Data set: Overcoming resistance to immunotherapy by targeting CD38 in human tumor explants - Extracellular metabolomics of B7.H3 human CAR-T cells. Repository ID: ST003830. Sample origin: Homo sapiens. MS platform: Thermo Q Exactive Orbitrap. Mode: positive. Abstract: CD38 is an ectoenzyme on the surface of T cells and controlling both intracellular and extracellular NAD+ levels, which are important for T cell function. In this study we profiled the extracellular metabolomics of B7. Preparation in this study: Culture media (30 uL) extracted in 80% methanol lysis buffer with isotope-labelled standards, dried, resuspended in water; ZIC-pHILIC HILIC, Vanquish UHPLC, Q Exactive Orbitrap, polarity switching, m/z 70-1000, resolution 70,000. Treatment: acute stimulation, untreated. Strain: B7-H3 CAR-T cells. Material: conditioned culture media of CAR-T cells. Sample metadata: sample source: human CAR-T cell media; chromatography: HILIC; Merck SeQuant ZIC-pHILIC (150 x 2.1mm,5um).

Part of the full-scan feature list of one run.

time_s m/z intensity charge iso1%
484 173.103 3.6e5 - -
484 255.098 3.4e5 - -
484 240.108 3.3e5 - -
484 406.132 3.0e5 - -
484 243.098 2.9e5 - -
486 114.092 3.1e6 - -
486 310.113 2.7e6 1 13
486 297.094 2.1e6 1 12
486 222.043 1.0e6 - -
486 348.069 6.1e5 - -
486 380.048 4.6e5 - -
486 376.102 4.6e5 - -
486 192.102 3.7e5 - -
486 171.149 3.2e5 - -
486 403.014 2.7e5 - -
486 258.109 2.7e5 - -
486 299.135 2.7e5 - -
486 244.025 2.6e5 - -
486 274.103 2.5e5 - -
487 106.086 1.4e6 - -
487 188.092 6.3e5 - -
487 150.076 5.0e5 - -
487 243.145 3.6e5 - -
487 284.135 3.6e5 - -
487 232.093 3.3e5 - -
487 198.097 3.2e5 - -
487 146.154 2.6e5 - -
488 84.081 5.3e5 - -
489 385.129 1.1e6 - -
489 246.108 8.5e5 - -
489 318.129 7.7e5 - -
489 951.380 5.5e5 - -
489 261.156 3.3e5 - -
489 226.180 2.8e5 - -
490 241.130 2.9e6 1 9
490 392.193 2.8e6 1 22
490 349.052 1.5e6 - -
490 203.139 9.2e5 - -
490 158.154 7.0e5 - -
490 229.082 6.5e5 - -
490 310.065 6.4e5 - -
490 167.053 4.4e5 - -
490 328.040 3.0e5 - -
491 192.087 1.4e6 - -
491 277.031 9.1e5 - -
491 333.019 7.3e5 - -
491 951.269 7.1e5 - -
491 153.066 6.6e5 - -
491 341.084 5.2e5 - -
491 146.027 3.5e5 - -
491 309.129 2.8e5 - -
492 310.096 1.5e6 1 13
492 951.156 8.4e5 - -
494 198.088 1.0e6 - -
494 292.085 9.9e5 - -
494 244.064 6.6e5 - -
494 237.108 6.5e5 - -
494 261.054 2.9e5 - -
494 141.030 2.9e5 - -
494 856.138 2.9e5 - -
495 950.822 1.3e6 - -
495 950.600 9.7e5 - -
495 365.174 4.0e5 - -
495 856.041 3.6e5 - -
495 855.840 3.4e5 - -
495 274.076 2.7e5 - -
496 283.140 2.6e6 1 17
496 173.092 1.4e6 - -
496 166.110 5.0e5 - -
496 395.166 3.2e5 - -
496 244.129 2.7e5 - -
497 142.074 1.9e6 - -
497 950.712 1.1e6 3 103
497 457.149 5.0e5 - -
497 210.017 4.1e5 - -
497 186.160 3.7e5 - -
497 331.099 3.7e5 - -
497 186.088 3.2e5 - -
497 142.575 3.0e5 - -
498 238.071 2.7e6 1 14
498 231.145 1.7e6 1 11
498 102.055 1.5e6 - -
498 167.053 1.4e6 - -
498 242.066 1.2e6 - -
498 123.041 9.7e5 - -
498 243.109 6.0e5 - -
498 419.164 5.0e5 - -
498 261.108 4.4e5 - -
498 377.141 4.1e5 - -
498 262.082 3.4e5 - -
498 131.016 3.0e5 - -
499 114.066 2.5e6 - -
499 74.024 2.0e6 - -
499 75.026 1.5e6 - -
499 226.071 1.0e6 - -
499 204.009 1.0e6 - -
499 158.056 4.6e5 - -
499 255.134 4.4e5 - -
499 293.113 3.7e5 - -
499 479.131 2.6e5 - -
501 330.059 1.7e6 1 11
501 440.218 8.0e5 - -
501 164.067 4.8e5 - -
501 354.103 4.5e5 - -
501 279.159 3.8e5 - -
501 154.044 3.7e5 - -
501 230.103 3.0e5 - -
501 166.042 2.9e5 - -
501 140.071 2.8e5 - -
502 950.933 1.3e6 - -
502 230.127 7.6e5 - -
502 411.107 2.6e5 - -
503 408.061 5.3e5 - -
503 387.019 5.0e5 - -
503 70.065 4.6e5 - -
503 325.016 3.3e5 - -
503 855.941 2.8e5 - -
504 395.133 1.9e6 1 13
504 251.039 6.0e5 - -
504 499.107 4.9e5 - -
504 229.141 4.1e5 - -
504 229.139 3.5e5 - -
504 498.111 3.2e5 - -
504 407.064 3.1e5 - -
504 203.015 3.0e5 - -
505 304.087 2.9e6 1 7
505 287.060 2.4e6 - -
505 391.183 1.8e6 1 17
505 440.157 1.3e6 1 20
505 279.119 1.2e6 1 15
505 225.048 9.4e5 - -
505 137.035 8.8e5 - -
505 373.151 8.2e5 - -
505 308.046 7.6e5 - -
505 303.090 7.5e5 - -
505 286.064 6.1e5 - -
505 184.108 5.9e5 - -
505 494.152 5.7e5 - -
505 251.112 5.7e5 - -
505 218.114 5.5e5 - -
505 382.064 4.0e5 - -
505 188.103 3.4e5 - -
505 233.028 3.2e5 - -
505 331.024 2.9e5 - -
505 344.091 2.6e5 - -
505 384.167 2.6e5 - -
506 394.137 5.5e5 - -
506 218.077 5.2e5 - -
506 199.083 4.4e5 - -
506 155.045 4.2e5 - -
506 390.178 3.6e5 - -
506 190.119 3.5e5 - -
506 376.085 3.3e5 - -
506 196.061 3.2e5 - -
506 334.140 2.9e5 - -
506 221.113 2.8e5 - -
506 291.119 2.7e5 - -
507 185.056 2.5e6 1 9
507 276.144 1.9e6 1 14
507 192.087 1.3e6 - -
507 167.045 1.0e6 - -
507 166.098 7.6e5 - -
507 212.103 6.7e5 - -
507 187.072 6.2e5 - -
507 177.088 4.5e5 - -
509 247.058 7.0e5 - -
509 175.085 3.9e5 - -
509 448.110 2.9e5 - -
509 200.103 2.8e5 - -
510 256.093 2.1e6 1 15
510 160.061 1.9e6 - -
510 258.110 1.2e6 - -
510 127.050 9.1e5 - -
510 327.109 6.7e5 - -
510 402.079 5.4e5 - -
510 209.004 4.7e5 - -
510 379.102 4.2e5 - -
510 245.059 3.5e5 - -
510 159.077 2.6e5 - -
510 181.008 2.6e5 - -
511 129.066 1.9e6 - -
511 298.094 1.7e6 - -
511 344.135 1.7e6 1 23
511 88.076 1.3e6 - -
511 220.082 8.1e5 - -
511 212.104 6.4e5 - -
511 279.065 6.1e5 - -
511 164.092 5.6e5 - -
511 130.098 5.6e5 - -
511 211.019 5.1e5 - -
511 222.097 4.8e5 - -
511 248.137 3.6e5 - -
511 252.108 3.5e5 - -
511 317.091 2.8e5 - -
512 217.082 2.2e6 - -
512 349.091 1.9e6 - -
512 405.190 1.6e6 1 20
512 143.045 1.1e6 - -
512 86.060 1.1e6 - -
512 326.089 1.0e6 - -
